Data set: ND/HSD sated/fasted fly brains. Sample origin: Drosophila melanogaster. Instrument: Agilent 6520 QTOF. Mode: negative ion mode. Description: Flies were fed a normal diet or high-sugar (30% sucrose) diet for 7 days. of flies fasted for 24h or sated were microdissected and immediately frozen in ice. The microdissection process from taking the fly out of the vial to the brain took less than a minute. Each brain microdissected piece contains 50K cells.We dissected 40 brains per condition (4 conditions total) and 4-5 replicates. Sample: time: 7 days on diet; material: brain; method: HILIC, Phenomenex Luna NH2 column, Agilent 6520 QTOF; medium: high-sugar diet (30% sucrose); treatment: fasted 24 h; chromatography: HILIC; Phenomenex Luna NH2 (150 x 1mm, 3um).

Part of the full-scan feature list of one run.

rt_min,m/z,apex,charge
26.89,236.916,7.1e2,-
26.93,658.791,1.4e3,-
26.94,663.788,1.2e3,2
26.94,537.805,1.1e3,-
26.94,459.831,7.7e2,-
26.96,134.974,7.0e2,-
26.98,196.904,1.6e3,-
26.98,604.813,7.2e2,-
26.98,492.807,6.7e2,-
26.99,413.859,1.7e3,-
26.99,560.806,1.3e3,-
26.99,761.766,1.2e3,1
26.99,400.862,8.1e2,-
27.01,533.812,1.9e3,-
27.01,682.790,1.7e3,-
27.01,275.880,1.1e3,-
27.01,150.944,7.7e2,-
27.01,212.919,7.5e2,-
27.01,613.785,6.8e2,-
27.01,372.965,6.4e2,-
27.03,596.817,1.7e3,-
27.03,260.920,1.6e3,-
27.03,553.818,1.5e3,-
27.03,176.045,1.4e3,-
27.03,330.910,1.3e3,-
27.03,312.982,9.8e2,-
27.03,276.927,9.5e2,-
27.03,581.810,9.2e2,-
27.03,674.796,7.9e2,1
27.03,432.828,7.8e2,-
27.03,559.812,7.7e2,-
27.03,442.016,6.5e2,-
27.03,115.076,6.4e2,-
27.04,416.873,1.8e3,-
27.04,199.000,1.5e3,-
27.04,285.048,1.2e3,-
27.04,550.766,1.0e3,-
27.04,432.931,8.7e2,-
27.04,343.997,7.5e2,-
27.04,726.791,7.2e2,-
27.04,373.861,6.6e2,-
27.04,152.932,6.5e2,-
27.06,137.937,1.7e3,-
27.06,501.838,1.6e3,-
27.06,339.897,1.5e3,-
27.06,276.931,1.0e3,-
27.06,114.926,1.0e3,-
27.06,330.848,9.0e2,-
27.06,640.787,8.9e2,-
27.06,381.907,8.8e2,-
27.06,838.747,8.3e2,-
27.06,716.763,6.9e2,-
27.08,621.823,9.9e2,-
27.08,701.801,9.0e2,-
27.09,477.840,1.7e3,-
27.09,371.868,1.7e3,-
27.09,291.087,1.1e3,-
27.09,742.758,6.8e2,-
27.11,683.790,1.2e3,-
27.11,431.834,1.0e3,-
27.11,864.740,9.3e2,-
27.11,684.788,8.6e2,-
27.11,150.941,7.9e2,-
27.11,562.850,7.3e2,-
27.11,397.043,6.7e2,-
27.13,594.780,1.6e3,-
27.13,681.792,1.4e3,-
27.13,700.798,1.3e3,-
27.13,699.797,1.1e3,-
27.13,623.821,8.2e2,-
27.13,597.826,7.6e2,-
27.14,499.842,1.9e3,-
27.14,314.896,1.3e3,-
27.14,379.909,1.2e3,-
27.14,759.770,1.0e3,-
27.16,225.512,1.5e3,-
27.16,595.800,9.9e2,-
27.16,285.097,9.8e2,-
27.16,319.890,8.1e2,-
27.18,275.884,1.1e3,-
27.18,416.268,1.1e3,-
27.18,287.909,8.8e2,-
27.18,168.963,8.6e2,-
27.19,502.836,1.1e3,-
27.19,272.882,9.5e2,-
27.19,637.786,9.4e2,-
27.19,593.779,7.2e2,-
27.21,235.182,1.5e3,-
27.21,254.907,1.4e3,-
27.21,276.880,1.2e3,-
27.21,544.845,9.6e2,-
27.21,521.848,7.7e2,-
27.23,581.815,8.1e2,-
27.23,491.802,6.6e2,-
27.24,287.913,1.0e3,-
27.24,312.986,9.0e2,-
27.24,235.923,6.5e2,-
27.26,442.870,1.8e3,-
27.26,478.838,1.0e3,-
27.26,198.954,1.0e3,-
